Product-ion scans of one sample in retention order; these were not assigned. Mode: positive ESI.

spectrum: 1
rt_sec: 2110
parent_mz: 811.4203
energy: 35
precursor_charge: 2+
mz: [666.378, 680.227, 680.967, 723.024, 727.932, 728.565, 736.915, 737.843, 788.511, 793.601, 802.126, 1065.416, 1066.430, 1164.643, 1165.530, 1166.590, 1221.492, 1222.530]
rel: [171, 458, 110, 143, 28, 45, 1000, 50, 224, 68, 54, 46, 71, 75, 139, 47, 32, 54]

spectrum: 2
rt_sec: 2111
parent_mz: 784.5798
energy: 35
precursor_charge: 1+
mz: [400.007, 448.199, 475.089, 489.280, 503.243, 504.175, 520.461, 522.310, 547.259, 548.397, 599.367, 607.608, 643.268, 695.490, 704.107, 751.574, 766.360, 777.669]
rel: [188, 160, 174, 227, 381, 1000, 156, 431, 269, 412, 198, 258, 482, 215, 179, 160, 224, 253]

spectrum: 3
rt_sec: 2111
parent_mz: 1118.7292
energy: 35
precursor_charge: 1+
mz: [664.436, 758.534, 784.352, 852.441, 895.540, 1072.478]
rel: [1000, 246, 272, 612, 717, 195]

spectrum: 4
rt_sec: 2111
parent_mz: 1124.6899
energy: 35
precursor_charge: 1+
mz: [864.507, 994.544, 995.559, 1038.533, 1062.620, 1065.589, 1066.623, 1067.652, 1096.643, 1105.840, 1106.611]
rel: [21, 27, 73, 36, 20, 252, 1000, 38, 34, 78, 228]

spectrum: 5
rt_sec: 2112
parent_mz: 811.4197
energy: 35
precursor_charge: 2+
mz: [666.201, 666.859, 680.233, 681.008, 722.799, 723.444, 728.041, 736.935, 737.951, 788.483, 793.574, 802.055, 1065.458, 1066.434, 1164.456, 1165.522, 1166.562, 1222.528]
rel: [95, 34, 419, 111, 113, 35, 41, 1000, 42, 217, 83, 46, 35, 72, 53, 136, 48, 77]

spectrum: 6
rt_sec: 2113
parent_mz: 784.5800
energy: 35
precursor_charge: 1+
mz: [332.258, 444.218, 454.143, 503.411, 514.250, 520.542, 521.717, 522.543, 525.739, 553.336, 597.688, 599.551, 643.388, 662.792, 676.442, 717.066, 735.484, 738.207]
rel: [208, 246, 417, 745, 168, 518, 264, 335, 346, 296, 202, 524, 1000, 269, 233, 504, 251, 195]

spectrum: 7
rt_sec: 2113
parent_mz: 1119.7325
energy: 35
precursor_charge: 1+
mz: [379.215, 683.312, 796.402, 933.601, 990.681, 1021.578]
rel: [537, 182, 381, 603, 1000, 474]

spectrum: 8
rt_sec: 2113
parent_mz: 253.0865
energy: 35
mz: [78.921, 99.112, 103.077, 105.130, 129.104, 151.103, 152.002, 165.031, 169.164, 174.915, 185.156, 197.204, 207.142, 208.154, 225.157, 225.765, 235.042, 238.144]
rel: [30, 23, 48, 53, 92, 1000, 85, 46, 51, 39, 41, 89, 23, 33, 44, 25, 223, 129]

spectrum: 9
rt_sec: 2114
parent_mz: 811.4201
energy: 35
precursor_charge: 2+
mz: [666.190, 666.940, 680.230, 680.961, 722.897, 736.352, 737.039, 788.281, 788.906, 793.679, 802.049, 995.484, 1065.506, 1066.464, 1164.454, 1165.480, 1166.543, 1222.525]
rel: [137, 40, 509, 165, 131, 161, 1000, 133, 63, 88, 52, 40, 47, 54, 87, 206, 48, 50]

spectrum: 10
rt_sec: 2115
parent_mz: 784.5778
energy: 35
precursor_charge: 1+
mz: [314.934, 375.921, 407.928, 436.390, 444.461, 502.109, 503.235, 504.526, 520.935, 586.756, 599.724, 600.440, 606.022, 621.418, 625.565, 643.325, 665.489, 688.744]
rel: [233, 161, 161, 365, 236, 221, 362, 971, 424, 312, 266, 451, 513, 205, 211, 1000, 498, 327]

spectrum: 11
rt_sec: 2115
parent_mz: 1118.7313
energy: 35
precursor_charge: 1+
mz: [470.309, 609.553, 632.275, 668.583, 822.595, 856.202, 1100.341]
rel: [152, 121, 285, 478, 121, 193, 1000]

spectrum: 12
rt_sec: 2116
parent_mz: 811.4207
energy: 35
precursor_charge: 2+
mz: [666.201, 666.932, 679.728, 680.638, 722.950, 728.517, 736.942, 737.909, 788.525, 793.686, 802.107, 995.526, 1065.449, 1066.542, 1164.481, 1165.505, 1166.494, 1222.468]
rel: [105, 29, 94, 402, 106, 54, 1000, 49, 182, 75, 41, 34, 30, 57, 51, 149, 35, 72]

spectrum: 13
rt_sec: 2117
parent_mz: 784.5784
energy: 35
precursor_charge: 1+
mz: [312.052, 387.461, 444.484, 502.505, 504.380, 520.431, 521.474, 522.275, 564.070, 606.999, 615.431, 643.643, 686.836, 702.219, 704.820, 738.544, 740.718, 752.130]
rel: [168, 235, 222, 273, 557, 352, 171, 270, 524, 138, 227, 1000, 144, 362, 241, 240, 276, 140]

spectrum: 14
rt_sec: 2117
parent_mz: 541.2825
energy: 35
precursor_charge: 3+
mz: [456.240, 482.289, 491.376, 497.726, 509.612, 510.268, 524.992, 525.896, 582.853, 626.353, 679.954, 736.276, 736.939]
rel: [23, 23, 261, 79, 120, 32, 45, 120, 48, 30, 67, 1000, 818]

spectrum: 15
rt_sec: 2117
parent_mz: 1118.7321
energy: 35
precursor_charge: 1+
mz: [665.145, 680.898, 841.173, 969.244, 1062.671, 1073.704]
rel: [630, 881, 300, 1000, 241, 273]

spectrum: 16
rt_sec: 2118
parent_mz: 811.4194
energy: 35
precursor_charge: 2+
mz: [308.285, 666.244, 680.238, 681.006, 722.787, 723.543, 728.210, 736.718, 737.424, 788.398, 789.194, 793.739, 802.086, 1065.506, 1066.566, 1164.688, 1165.588, 1222.445]
rel: [63, 149, 633, 141, 188, 78, 74, 1000, 497, 206, 58, 132, 80, 65, 87, 105, 253, 67]

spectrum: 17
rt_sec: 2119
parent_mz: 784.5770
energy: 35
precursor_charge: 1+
mz: [319.176, 454.203, 502.378, 503.510, 504.560, 510.226, 515.674, 521.099, 522.455, 599.492, 600.969, 624.346, 630.462, 643.592, 645.250, 740.407, 762.461, 766.541]
rel: [212, 489, 116, 440, 162, 164, 250, 350, 384, 293, 127, 221, 121, 876, 201, 113, 300, 1000]

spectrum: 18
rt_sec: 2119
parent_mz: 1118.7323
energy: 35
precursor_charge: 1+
mz: [398.469, 486.714, 666.433, 682.037, 762.401, 909.670, 964.808, 1060.448, 1082.682]
rel: [578, 184, 266, 141, 1000, 339, 315, 463, 879]

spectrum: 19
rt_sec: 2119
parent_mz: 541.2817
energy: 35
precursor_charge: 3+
mz: [456.211, 483.710, 491.375, 497.885, 509.644, 525.771, 582.676, 679.809, 680.517, 736.327, 736.931, 808.316]
rel: [28, 22, 237, 90, 157, 118, 27, 72, 36, 1000, 795, 25]

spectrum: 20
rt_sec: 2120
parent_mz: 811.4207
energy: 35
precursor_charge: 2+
mz: [666.566, 680.232, 681.002, 722.993, 728.199, 736.776, 737.479, 788.456, 793.306, 794.165, 802.160, 995.443, 1065.438, 1066.445, 1164.522, 1165.541, 1166.546, 1222.477]
rel: [173, 522, 174, 144, 56, 1000, 379, 254, 54, 85, 61, 49, 58, 73, 67, 271, 48, 92]

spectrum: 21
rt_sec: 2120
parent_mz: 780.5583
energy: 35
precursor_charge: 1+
mz: [241.141, 336.316, 467.139, 489.598, 500.353, 502.432, 518.138, 520.403, 553.866, 595.573, 601.395, 646.396, 652.394, 682.202, 697.266, 714.895, 721.296, 762.246]
rel: [107, 114, 110, 179, 767, 1000, 296, 346, 343, 112, 206, 92, 148, 180, 674, 183, 353, 281]

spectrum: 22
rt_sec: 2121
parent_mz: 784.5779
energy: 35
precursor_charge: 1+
mz: [318.393, 387.351, 398.280, 447.965, 502.667, 503.581, 504.396, 521.263, 522.204, 541.321, 542.479, 590.638, 600.450, 643.449, 646.395, 705.300, 753.089, 766.413]
rel: [137, 105, 262, 117, 331, 710, 296, 661, 420, 132, 137, 146, 208, 1000, 129, 138, 147, 282]

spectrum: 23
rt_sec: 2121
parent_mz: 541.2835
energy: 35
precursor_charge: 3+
mz: [491.399, 497.912, 509.730, 525.714, 680.077, 736.552]
rel: [131, 34, 83, 52, 50, 1000]

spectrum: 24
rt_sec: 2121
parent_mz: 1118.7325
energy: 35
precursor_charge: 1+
mz: [522.646, 666.305, 698.993, 897.402, 947.455, 996.994, 1020.272, 1060.452, 1097.927, 1116.221]
rel: [321, 227, 593, 655, 1000, 612, 167, 255, 321, 644]

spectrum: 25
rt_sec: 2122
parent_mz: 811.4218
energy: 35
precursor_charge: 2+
mz: [666.239, 680.234, 680.984, 722.754, 723.490, 728.164, 736.756, 737.517, 788.467, 793.242, 793.997, 1065.473, 1066.542, 1164.507, 1165.466, 1166.573, 1221.765, 1222.617]
rel: [202, 652, 232, 174, 69, 69, 1000, 385, 279, 85, 120, 71, 90, 91, 208, 64, 60, 83]

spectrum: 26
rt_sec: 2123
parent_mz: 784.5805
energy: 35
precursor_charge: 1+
mz: [253.252, 352.312, 363.217, 457.844, 502.392, 503.263, 504.431, 505.032, 520.143, 599.532, 601.115, 631.310, 643.392, 671.862, 702.312, 739.678, 766.061, 766.778]
rel: [475, 738, 669, 373, 418, 1000, 459, 431, 682, 648, 372, 671, 539, 684, 469, 311, 805, 318]

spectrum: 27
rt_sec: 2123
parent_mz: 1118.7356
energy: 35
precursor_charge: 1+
mz: [486.206, 611.350, 616.992, 824.133, 840.438, 989.304, 1032.029, 1090.383, 1100.648]
rel: [350, 443, 135, 250, 154, 334, 1000, 438, 726]

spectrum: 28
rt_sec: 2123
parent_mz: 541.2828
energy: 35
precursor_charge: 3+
mz: [481.951, 491.452, 497.757, 509.643, 525.518, 680.059, 736.515, 737.366]
rel: [21, 114, 35, 81, 62, 52, 1000, 33]

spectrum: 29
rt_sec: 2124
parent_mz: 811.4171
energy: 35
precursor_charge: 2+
mz: [666.212, 666.818, 680.411, 681.460, 722.890, 727.742, 736.944, 737.901, 788.481, 793.632, 994.436, 995.365, 1065.429, 1066.440, 1164.458, 1165.538, 1166.496, 1222.522]
rel: [104, 49, 504, 52, 112, 30, 1000, 69, 200, 75, 24, 39, 42, 68, 75, 152, 49, 82]

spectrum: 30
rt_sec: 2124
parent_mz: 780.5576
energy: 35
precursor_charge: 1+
mz: [232.114, 414.459, 443.651, 498.188, 500.505, 502.281, 518.292, 520.204, 532.238, 548.860, 554.445, 597.491, 604.136, 685.478, 697.343, 701.673, 721.512, 762.536]
rel: [74, 139, 74, 164, 545, 1000, 934, 659, 117, 213, 70, 199, 204, 92, 274, 146, 386, 374]

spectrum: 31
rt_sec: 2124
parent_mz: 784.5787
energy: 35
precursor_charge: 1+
mz: [387.346, 497.044, 503.473, 504.426, 505.997, 520.283, 521.459, 522.177, 542.528, 553.567, 599.611, 601.502, 618.225, 622.728, 643.426, 686.683, 701.975, 743.543]
rel: [121, 127, 450, 378, 201, 263, 165, 254, 123, 1000, 480, 151, 157, 164, 705, 184, 197, 146]

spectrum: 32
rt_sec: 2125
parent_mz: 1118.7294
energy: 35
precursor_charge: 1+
mz: [795.697, 941.725, 1032.424, 1083.321]
rel: [789, 1000, 304, 881]

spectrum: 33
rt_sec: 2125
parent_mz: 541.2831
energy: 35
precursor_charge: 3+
mz: [491.343, 497.835, 509.675, 525.631, 582.832, 679.995, 736.490]
rel: [126, 35, 89, 69, 21, 37, 1000]

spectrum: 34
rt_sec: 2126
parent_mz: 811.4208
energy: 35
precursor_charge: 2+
mz: [666.222, 666.925, 680.235, 680.971, 722.817, 723.556, 728.362, 736.796, 737.474, 788.548, 793.982, 802.192, 1065.488, 1066.458, 1164.480, 1165.512, 1166.519, 1222.470]
rel: [147, 48, 544, 176, 115, 55, 58, 1000, 366, 253, 84, 65, 64, 74, 82, 214, 62, 94]

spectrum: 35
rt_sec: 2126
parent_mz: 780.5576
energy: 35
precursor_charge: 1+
mz: [500.466, 502.285, 518.562, 520.267, 524.609, 548.399, 597.480, 608.311, 652.339, 655.378, 680.571, 697.394, 698.410, 721.348, 737.049, 743.278, 748.250, 762.427]
rel: [760, 1000, 360, 402, 230, 330, 263, 115, 108, 152, 221, 768, 130, 532, 161, 106, 153, 604]

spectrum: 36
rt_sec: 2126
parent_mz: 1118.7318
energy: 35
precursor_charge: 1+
mz: [420.248, 538.204, 881.749, 899.863, 920.160, 987.763, 1022.703, 1032.482, 1072.869]
rel: [268, 266, 1000, 101, 168, 411, 307, 202, 246]

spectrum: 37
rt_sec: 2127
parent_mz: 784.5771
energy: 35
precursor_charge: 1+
mz: [502.369, 503.539, 520.360, 521.192, 522.415, 548.516, 599.173, 604.263, 607.637, 622.416, 643.466, 693.862, 701.430, 709.966, 713.098, 725.492, 758.884, 766.180]
rel: [227, 1000, 256, 790, 502, 531, 271, 261, 218, 221, 646, 310, 458, 517, 589, 226, 368, 416]

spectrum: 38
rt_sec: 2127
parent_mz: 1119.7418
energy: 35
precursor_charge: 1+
mz: [522.400, 701.224, 806.915, 841.368, 953.798, 962.535, 1059.094, 1074.099]
rel: [339, 1000, 544, 341, 208, 597, 719, 677]

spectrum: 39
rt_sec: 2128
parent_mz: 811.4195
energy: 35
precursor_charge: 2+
mz: [308.246, 666.607, 680.400, 681.374, 723.008, 727.810, 728.487, 736.775, 737.498, 788.558, 793.764, 802.123, 1065.484, 1066.483, 1164.649, 1165.545, 1166.548, 1222.533]
rel: [43, 148, 610, 44, 150, 48, 35, 1000, 333, 247, 145, 40, 46, 96, 104, 165, 69, 78]

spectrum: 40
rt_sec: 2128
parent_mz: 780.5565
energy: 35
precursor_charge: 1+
mz: [353.948, 443.130, 447.414, 500.324, 502.319, 518.356, 519.305, 520.344, 559.668, 568.355, 597.480, 652.233, 658.872, 680.646, 688.730, 697.462, 721.474, 729.752]
rel: [134, 146, 174, 1000, 694, 556, 199, 388, 174, 275, 367, 199, 181, 194, 394, 938, 999, 151]

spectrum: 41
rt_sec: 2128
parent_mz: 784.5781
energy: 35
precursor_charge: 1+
mz: [385.391, 445.291, 502.438, 503.598, 521.418, 522.423, 570.114, 599.245, 601.491, 604.136, 643.312, 704.627, 738.440, 740.662, 744.587, 748.773, 766.335, 767.386]
rel: [176, 193, 251, 318, 213, 489, 102, 98, 126, 91, 1000, 321, 181, 211, 220, 177, 223, 123]

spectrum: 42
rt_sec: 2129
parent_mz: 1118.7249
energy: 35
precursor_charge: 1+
mz: [624.625, 754.187, 1027.332, 1062.863, 1082.758, 1086.321, 1091.433, 1100.685]
rel: [264, 330, 856, 389, 609, 713, 311, 1000]

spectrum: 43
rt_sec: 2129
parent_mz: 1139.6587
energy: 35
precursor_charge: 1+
mz: [1010.564, 1053.514, 1081.539, 1082.520, 1111.657, 1121.588]
rel: [44, 34, 1000, 28, 27, 364]

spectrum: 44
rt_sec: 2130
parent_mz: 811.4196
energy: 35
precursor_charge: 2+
mz: [665.747, 666.390, 679.840, 680.497, 681.534, 722.832, 727.854, 736.968, 788.328, 789.059, 793.708, 802.121, 1065.506, 1066.502, 1164.683, 1165.521, 1166.547, 1222.604]
rel: [29, 106, 101, 348, 29, 117, 28, 1000, 142, 60, 78, 53, 35, 60, 91, 145, 50, 68]

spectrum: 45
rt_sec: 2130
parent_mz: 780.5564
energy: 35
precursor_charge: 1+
mz: [446.377, 465.407, 472.780, 500.410, 502.335, 518.491, 520.178, 536.017, 542.250, 572.203, 597.672, 600.507, 660.185, 667.377, 697.434, 721.412, 762.415, 763.572]
rel: [133, 167, 244, 587, 712, 985, 1000, 327, 482, 290, 93, 206, 138, 232, 948, 623, 427, 236]

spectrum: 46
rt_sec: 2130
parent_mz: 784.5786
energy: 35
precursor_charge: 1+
mz: [387.207, 489.123, 502.515, 503.775, 504.538, 521.505, 522.260, 546.260, 551.357, 559.393, 599.493, 600.444, 612.655, 643.592, 740.985, 766.665, 767.446, 775.859]
rel: [515, 243, 280, 464, 596, 286, 482, 637, 230, 377, 213, 348, 195, 1000, 258, 301, 268, 300]

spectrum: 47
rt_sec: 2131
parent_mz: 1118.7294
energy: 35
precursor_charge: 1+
mz: [1058.101, 1100.686]
rel: [1000, 729]

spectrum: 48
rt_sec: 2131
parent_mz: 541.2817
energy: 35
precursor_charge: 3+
mz: [491.363, 497.883, 509.670, 525.031, 525.752, 582.868, 680.012, 736.519]
rel: [123, 39, 87, 21, 58, 22, 44, 1000]

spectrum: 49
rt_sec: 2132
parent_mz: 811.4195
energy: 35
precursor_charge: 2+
mz: [666.211, 666.889, 680.235, 681.010, 722.435, 723.055, 728.549, 736.846, 737.555, 788.356, 789.133, 793.690, 1066.395, 1164.440, 1165.503, 1166.474, 1221.683, 1222.510]
rel: [138, 42, 433, 141, 35, 117, 47, 1000, 249, 136, 50, 105, 70, 65, 153, 47, 36, 83]

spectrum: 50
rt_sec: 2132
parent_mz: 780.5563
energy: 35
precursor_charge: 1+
mz: [471.412, 500.413, 502.320, 518.374, 520.371, 539.809, 617.356, 639.102, 664.593, 680.423, 682.129, 697.243, 710.511, 720.212, 721.417, 732.414, 751.031, 762.185]
rel: [143, 1000, 976, 829, 148, 413, 216, 274, 294, 376, 118, 632, 182, 177, 703, 108, 144, 464]

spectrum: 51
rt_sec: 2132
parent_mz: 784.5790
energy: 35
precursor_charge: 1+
mz: [369.342, 445.337, 502.349, 503.356, 504.404, 521.238, 522.253, 601.531, 638.729, 643.375, 686.753, 697.201, 721.426, 725.316, 744.056, 752.322, 766.583, 767.491]
rel: [140, 96, 254, 525, 424, 160, 200, 257, 185, 1000, 83, 84, 191, 145, 72, 95, 301, 103]

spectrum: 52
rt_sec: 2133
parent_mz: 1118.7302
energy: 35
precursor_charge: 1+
mz: [509.187, 565.394, 893.344, 1100.420]
rel: [1000, 189, 364, 694]

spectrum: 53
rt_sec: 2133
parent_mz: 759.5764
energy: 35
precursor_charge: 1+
mz: [280.966, 367.195, 401.491, 473.652, 478.313, 479.383, 496.289, 502.277, 503.535, 574.400, 598.592, 600.480, 601.600, 611.024, 630.834, 700.309, 703.386, 741.425]
rel: [210, 228, 273, 548, 513, 354, 199, 311, 896, 1000, 212, 393, 424, 269, 250, 311, 201, 224]

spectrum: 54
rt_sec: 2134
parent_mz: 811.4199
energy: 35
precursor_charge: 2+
mz: [666.542, 680.251, 680.950, 722.826, 723.580, 728.098, 736.781, 737.438, 788.473, 794.002, 802.057, 995.504, 1065.417, 1066.479, 1164.562, 1165.526, 1166.588, 1222.554]
rel: [145, 522, 121, 116, 59, 78, 1000, 336, 250, 104, 48, 52, 41, 80, 74, 188, 69, 85]

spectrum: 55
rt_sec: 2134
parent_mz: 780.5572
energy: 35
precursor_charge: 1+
mz: [444.107, 445.043, 500.196, 502.563, 518.494, 520.238, 548.602, 567.869, 572.092, 574.678, 587.825, 665.807, 671.275, 682.268, 697.554, 721.599, 738.915, 762.651]
rel: [337, 328, 948, 261, 254, 1000, 342, 291, 962, 203, 466, 250, 210, 355, 633, 527, 210, 282]

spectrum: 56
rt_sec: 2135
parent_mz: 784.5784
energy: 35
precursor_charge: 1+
mz: [287.109, 336.119, 337.164, 369.398, 436.217, 452.444, 502.401, 503.358, 504.278, 521.493, 553.704, 599.559, 608.336, 624.522, 643.393, 715.518, 748.175, 766.086]
rel: [311, 245, 260, 271, 475, 364, 797, 777, 560, 681, 562, 362, 394, 353, 1000, 281, 622, 592]

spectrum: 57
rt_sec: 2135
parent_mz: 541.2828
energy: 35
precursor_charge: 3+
mz: [482.121, 491.460, 497.893, 509.837, 525.651, 582.780, 680.119, 736.520, 737.359]
rel: [24, 117, 43, 82, 68, 29, 42, 1000, 39]

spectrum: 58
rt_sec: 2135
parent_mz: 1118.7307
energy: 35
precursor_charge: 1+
mz: [618.199, 764.448, 784.156, 808.586, 963.069, 977.875, 1007.504, 1031.427, 1100.454]
rel: [159, 784, 78, 1000, 151, 160, 204, 267, 193]

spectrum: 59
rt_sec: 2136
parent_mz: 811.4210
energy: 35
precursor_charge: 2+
mz: [666.407, 680.388, 681.386, 722.982, 728.513, 736.937, 737.963, 788.325, 789.045, 793.738, 802.067, 995.387, 1065.515, 1066.469, 1164.503, 1165.522, 1166.521, 1222.515]
rel: [130, 529, 28, 155, 32, 1000, 40, 140, 77, 90, 36, 25, 38, 49, 55, 161, 46, 60]

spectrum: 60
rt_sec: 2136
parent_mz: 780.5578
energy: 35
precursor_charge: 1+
mz: [396.296, 462.424, 500.132, 502.329, 518.293, 520.500, 532.232, 548.037, 554.022, 656.629, 682.495, 697.433, 698.478, 721.365, 722.452, 748.060, 762.253, 763.171]
rel: [122, 126, 348, 862, 545, 406, 188, 1000, 459, 124, 163, 136, 212, 746, 366, 277, 488, 246]

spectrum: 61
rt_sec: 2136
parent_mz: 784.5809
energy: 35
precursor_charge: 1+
mz: [496.301, 503.520, 504.330, 521.463, 522.418, 599.520, 603.186, 624.353, 641.357, 643.318, 643.947, 663.154, 684.526, 709.808, 725.662, 743.466, 750.579, 766.341]
rel: [514, 745, 358, 1000, 571, 369, 285, 221, 260, 637, 848, 295, 242, 413, 239, 707, 337, 251]

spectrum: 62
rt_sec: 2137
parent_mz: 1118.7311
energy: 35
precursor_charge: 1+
mz: [483.365, 609.078, 666.042, 681.412, 722.538, 750.176, 956.355, 998.623, 1100.162]
rel: [902, 347, 718, 304, 1000, 287, 182, 353, 726]

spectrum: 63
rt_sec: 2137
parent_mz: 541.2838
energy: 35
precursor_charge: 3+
mz: [491.320, 497.758, 509.688, 525.627, 582.836, 680.097, 736.484, 737.407]
rel: [127, 35, 96, 50, 20, 57, 1000, 21]

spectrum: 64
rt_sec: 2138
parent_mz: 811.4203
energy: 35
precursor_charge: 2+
mz: [666.192, 679.819, 680.458, 722.831, 723.621, 727.913, 728.592, 736.457, 737.057, 788.293, 789.174, 793.807, 802.116, 1066.404, 1164.547, 1165.532, 1166.637, 1222.468]
rel: [123, 90, 517, 110, 43, 43, 42, 246, 1000, 168, 97, 100, 41, 64, 92, 182, 57, 89]

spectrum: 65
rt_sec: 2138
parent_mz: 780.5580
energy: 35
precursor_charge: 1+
mz: [336.961, 379.401, 393.052, 423.860, 436.403, 500.482, 502.452, 518.369, 520.369, 548.820, 595.234, 670.164, 678.932, 681.850, 698.060, 721.478, 761.400, 762.329]
rel: [69, 136, 61, 108, 85, 1000, 93, 85, 186, 118, 93, 65, 74, 136, 175, 232, 205, 89]

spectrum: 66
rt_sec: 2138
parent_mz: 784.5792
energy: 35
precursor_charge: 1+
mz: [273.069, 313.354, 318.188, 374.343, 444.672, 502.000, 502.679, 503.486, 504.546, 521.412, 523.360, 553.643, 573.357, 601.455, 643.410, 688.913, 734.771, 766.749]
rel: [141, 268, 187, 132, 145, 228, 112, 284, 231, 704, 144, 211, 223, 350, 1000, 117, 200, 671]

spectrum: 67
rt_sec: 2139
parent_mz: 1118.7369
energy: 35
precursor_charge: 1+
mz: [777.448, 908.920, 924.873, 962.495, 991.882, 1047.513, 1061.826, 1091.292, 1100.331]
rel: [371, 512, 1000, 399, 155, 226, 797, 244, 440]

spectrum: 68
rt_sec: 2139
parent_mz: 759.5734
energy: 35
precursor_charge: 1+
mz: [280.785, 282.275, 399.172, 430.059, 444.328, 455.274, 472.906, 479.188, 545.577, 574.384, 576.480, 618.295, 641.696, 661.283, 679.244, 712.299, 727.563, 741.310]
rel: [161, 105, 330, 160, 287, 135, 250, 1000, 205, 746, 283, 234, 136, 237, 269, 171, 266, 186]

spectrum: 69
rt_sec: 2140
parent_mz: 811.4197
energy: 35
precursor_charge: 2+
mz: [666.202, 680.234, 680.972, 722.765, 723.509, 728.173, 736.788, 737.461, 788.283, 788.968, 793.615, 802.041, 1065.361, 1066.469, 1164.453, 1165.459, 1166.506, 1222.515]
rel: [153, 521, 145, 109, 59, 73, 1000, 295, 171, 70, 128, 45, 46, 73, 91, 191, 84, 84]

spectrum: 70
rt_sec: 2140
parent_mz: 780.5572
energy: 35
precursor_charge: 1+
mz: [311.330, 342.269, 378.259, 500.451, 502.141, 518.554, 520.218, 548.196, 583.380, 588.585, 597.384, 601.199, 654.869, 680.483, 697.406, 721.447, 736.581, 741.655]
rel: [233, 129, 134, 1000, 114, 255, 184, 931, 129, 138, 280, 166, 118, 252, 573, 260, 147, 528]

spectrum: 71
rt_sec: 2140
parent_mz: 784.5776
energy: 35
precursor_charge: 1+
mz: [426.292, 444.321, 490.279, 502.408, 503.412, 504.483, 510.510, 519.205, 521.323, 522.228, 523.751, 599.346, 620.282, 643.391, 645.781, 662.626, 752.308, 766.416]
rel: [90, 95, 88, 91, 144, 377, 234, 66, 196, 245, 54, 76, 96, 1000, 137, 90, 175, 350]

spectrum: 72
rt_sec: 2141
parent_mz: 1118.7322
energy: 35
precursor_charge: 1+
mz: [501.443, 505.097, 682.293, 720.417, 769.082, 891.997, 975.966, 987.808, 1018.208, 1100.568]
rel: [402, 158, 233, 190, 93, 274, 379, 223, 272, 1000]

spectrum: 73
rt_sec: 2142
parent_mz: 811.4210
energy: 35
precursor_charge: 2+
mz: [666.324, 680.227, 680.938, 722.940, 728.118, 736.429, 737.078, 788.319, 789.186, 793.618, 802.113, 995.448, 1065.403, 1066.456, 1164.462, 1165.524, 1166.520, 1222.499]
rel: [117, 398, 130, 161, 70, 200, 1000, 114, 57, 111, 51, 34, 37, 64, 89, 175, 45, 60]

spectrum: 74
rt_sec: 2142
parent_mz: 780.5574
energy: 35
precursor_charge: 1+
mz: [442.539, 500.402, 502.309, 507.369, 518.436, 520.373, 554.187, 597.611, 618.496, 651.900, 662.526, 668.270, 680.593, 697.498, 721.258, 722.618, 726.088, 763.653]
rel: [157, 1000, 641, 240, 663, 736, 159, 767, 445, 202, 341, 174, 154, 364, 752, 265, 221, 501]

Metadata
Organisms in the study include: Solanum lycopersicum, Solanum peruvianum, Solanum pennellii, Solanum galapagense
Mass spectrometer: LTQ-FT (Thermo Fisher Scientific)
This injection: cultivar: LA1777; organism: Solanum habrochaites; tissue: fruit
Title: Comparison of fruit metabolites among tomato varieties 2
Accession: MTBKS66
